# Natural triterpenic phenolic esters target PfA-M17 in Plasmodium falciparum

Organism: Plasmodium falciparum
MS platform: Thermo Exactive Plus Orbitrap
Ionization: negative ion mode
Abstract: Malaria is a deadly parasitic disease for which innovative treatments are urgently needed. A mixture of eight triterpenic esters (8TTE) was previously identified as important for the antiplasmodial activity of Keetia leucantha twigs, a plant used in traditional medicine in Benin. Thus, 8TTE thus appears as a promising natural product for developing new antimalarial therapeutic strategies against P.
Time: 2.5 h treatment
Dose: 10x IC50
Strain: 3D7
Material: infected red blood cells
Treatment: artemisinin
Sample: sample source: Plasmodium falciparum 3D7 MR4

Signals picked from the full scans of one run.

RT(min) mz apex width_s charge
17.13 332.261 2.3e6 11 1
17.13 289.213 6.7e5 15 1
17.13 331.265 5.6e5 11 1
17.14 443.349 2.2e6 10 1
17.16 531.402 7.8e5 9 1
17.16 318.192 7.7e5 9 1
17.16 279.172 5.5e5 8 1
17.17 390.248 5.4e5 9 1
17.20 492.381 8.1e5 6 1
17.20 262.166 4.7e5 9 -
17.21 366.276 4.9e5 7 1
17.22 483.417 7.8e5 6 1
17.23 497.397 1.5e6 6 1
17.24 513.427 5.0e5 6 1
17.25 300.218 8.6e5 8 1
17.27 302.161 1.5e6 7 1
17.28 375.279 5.7e5 17 1
17.29 425.302 2.9e6 6 1
17.29 412.271 5.8e5 6 1
17.30 256.156 4.6e6 8 1
17.30 420.287 1.0e6 6 1
17.30 290.161 6.7e5 7 1
17.30 457.292 5.7e5 8 1
17.30 529.013 1.0e6 6 1
17.30 627.641 7.5e5 7 2
17.30 440.313 5.3e5 6 1
17.31 371.255 1.8e6 6 1
17.31 427.281 1.6e6 5 1
17.31 552.439 1.5e6 6 1
17.31 318.154 6.4e5 6 1
17.31 512.371 4.8e5 7 1
17.32 425.266 3.5e6 5 1
17.32 399.323 2.6e6 19 1
17.32 459.308 1.8e6 7 1
17.32 260.150 1.7e6 6 1
17.34 422.303 2.3e6 6 1
17.36 545.345 2.5e6 5 1
17.36 258.171 2.3e6 11 1
17.37 260.187 7.5e5 9 1
17.37 431.150 6.7e5 13 1
17.38 332.208 2.9e6 7 1
17.38 368.185 9.4e5 7 1
17.38 392.230 6.6e5 6 1
17.40 350.921 2.9e6 172 1
17.42 278.176 2.0e6 7 1
17.43 353.281 4.2e6 6 1
17.43 338.198 2.1e6 6 1
17.43 276.030 7.7e5 2 -
17.44 385.308 1.4e6 14 1
17.46 314.198 2.9e6 9 1
17.47 296.187 1.8e6 9 1
17.50 266.213 9.4e5 7 1
17.50 294.244 5.0e5 7 1
17.50 467.386 4.9e5 5 1
17.50 428.313 1.1e6 8 1
17.51 331.265 8.5e5 6 1
17.51 299.234 5.0e5 19 1
17.52 332.262 3.6e6 6 1
17.52 351.266 2.2e6 7 1
17.52 429.370 1.7e6 6 1
17.52 485.433 1.1e6 5 1
17.52 356.208 9.2e5 7 1
17.52 457.402 6.7e5 8 1
17.52 457.329 5.8e5 10 1
17.52 310.239 5.7e5 7 1
17.53 433.357 5.2e5 7 1
17.54 499.412 4.2e6 5 1
17.54 284.187 4.1e6 7 1
17.54 355.224 7.6e5 15 1
17.54 302.234 5.5e5 10 1
17.55 316.213 4.1e6 8 1
17.55 264.137 9.4e5 7 1
17.55 460.292 5.1e5 7 1
17.58 282.244 2.1e6 6 1
17.58 253.156 1.1e6 5 1
17.58 462.308 5.0e5 7 1
17.59 290.161 4.9e5 8 1
17.62 458.277 5.9e5 5 1
17.63 316.177 1.7e6 7 1
17.63 516.391 5.7e5 5 1
17.64 278.117 9.0e5 7 1
17.64 304.177 7.0e5 27 1
17.65 543.402 2.0e6 5 1
17.65 302.161 1.1e6 8 1
17.65 299.198 5.1e5 11 -
17.66 529.423 1.3e6 7 1
17.66 406.279 9.3e5 7 1
17.66 362.272 6.9e5 6 1
17.66 533.418 4.9e5 6 1
17.66 292.177 2.6e6 7 1
17.66 601.517 1.2e6 5 1
17.66 459.381 8.0e5 7 1
17.66 358.260 6.9e5 7 1
17.66 515.443 4.9e5 7 1
17.66 429.334 4.7e5 14 1
17.67 547.433 1.1e6 7 1
17.67 296.260 6.6e5 6 1
17.67 469.365 5.1e5 8 1
17.68 612.654 9.3e5 8 2
17.69 531.438 5.8e5 6 1
17.70 286.203 4.2e6 8 1
17.70 513.428 5.7e5 6 1
17.71 286.166 1.7e6 11 1
17.71 545.418 1.3e6 6 1
17.72 306.192 3.1e6 17 1
17.72 258.171 2.0e6 8 1
17.73 300.219 1.7e6 6 1
17.73 280.132 5.5e5 6 -
17.74 457.329 1.5e6 5 1
17.75 260.150 2.0e6 5 1
17.75 441.334 8.6e5 12 1
17.75 368.244 6.3e5 10 1
17.75 559.360 5.1e5 8 1
17.76 385.271 3.6e6 8 1
17.76 469.292 2.6e6 7 1
17.76 423.287 1.2e6 6 1
17.76 513.355 7.4e5 6 1
17.76 425.303 6.5e5 7 1
17.76 580.434 5.8e5 10 1
17.76 454.328 4.8e5 11 1
17.76 436.319 4.8e5 8 -
17.77 400.234 8.5e5 10 1
17.77 386.255 8.3e5 10 1
17.77 469.329 7.4e5 7 1
17.78 441.298 1.9e6 7 1
17.78 424.091 1.4e6 7 -
17.78 331.173 1.3e6 8 -
17.78 515.334 1.1e6 8 1
17.78 262.122 9.1e5 6 1
17.78 495.308 8.8e5 6 1
17.78 287.166 8.7e5 7 -
17.78 413.343 6.3e5 6 -
17.78 497.324 5.8e5 8 1
17.78 470.324 5.5e5 7 1
17.78 526.350 5.0e5 6 1
17.79 288.163 3.9e6 4 -
17.79 473.323 3.8e6 9 1
17.79 308.127 3.6e6 7 1
17.79 456.344 3.2e6 6 1
17.79 475.279 2.6e6 5 1
17.79 308.148 2.0e6 7 1
17.79 434.303 1.8e6 7 1
17.79 270.135 1.4e6 5 1
17.79 402.250 5.5e5 13 -
17.79 522.355 5.5e5 8 1
17.81 491.313 1.5e6 6 1
17.81 438.287 8.6e5 6 1
17.81 526.386 8.4e5 11 -
17.81 332.171 4.7e6 8 1
17.81 271.155 2.2e6 7 1
17.81 468.344 1.3e6 6 1
17.81 483.308 1.3e6 6 1
17.81 324.182 1.0e6 7 1
17.81 264.161 8.7e5 7 1
17.82 395.292 2.0e6 7 1
17.82 431.150 1.7e6 12 1
17.82 481.329 7.9e5 6 1
17.83 525.355 2.6e6 7 1
17.83 486.272 7.8e5 5 1
17.83 440.266 7.1e5 4 1
17.83 437.303 5.1e5 8 1
17.85 571.360 1.7e6 5 1
17.85 488.287 7.8e5 6 1
17.85 529.350 7.1e5 6 1
17.85 509.360 5.1e5 6 1
17.86 510.391 1.0e6 6 1
17.86 597.413 9.8e5 5 1
17.87 255.124 2.4e6 5 1
17.87 459.308 1.6e6 12 1
17.87 354.284 5.0e5 7 -
17.88 343.260 3.0e6 12 1
17.88 282.244 1.2e6 6 1
17.89 284.188 1.3e6 4 -
17.90 573.412 1.9e6 5 1
17.90 401.339 7.6e5 10 1
17.91 406.279 9.1e5 6 1
17.91 547.433 6.6e5 6 1
17.91 581.454 5.3e5 8 -
17.92 362.272 1.0e6 6 1
17.92 533.417 9.4e5 6 1
17.92 601.516 9.1e5 4 1
17.92 599.464 6.4e5 7 1
17.93 529.422 1.9e6 13 1
17.93 541.350 1.6e6 8 1
17.93 399.359 1.4e6 7 1
17.93 499.448 9.3e5 7 1
17.93 460.365 7.7e5 7 1
17.93 254.176 6.1e5 15 -
17.93 459.381 5.8e5 7 1
17.93 495.417 5.8e5 6 -
17.93 457.401 5.2e5 12 -
17.93 512.443 5.0e5 7 -
17.94 585.521 3.3e6 4 1
17.94 543.402 2.4e6 5 1
17.94 509.432 1.4e6 4 1
17.94 568.506 1.0e6 7 1
17.94 499.412 1.0e6 6 1
17.94 584.501 6.4e5 10 1
17.96 443.386 4.3e6 8 1
17.96 390.284 2.3e6 8 1
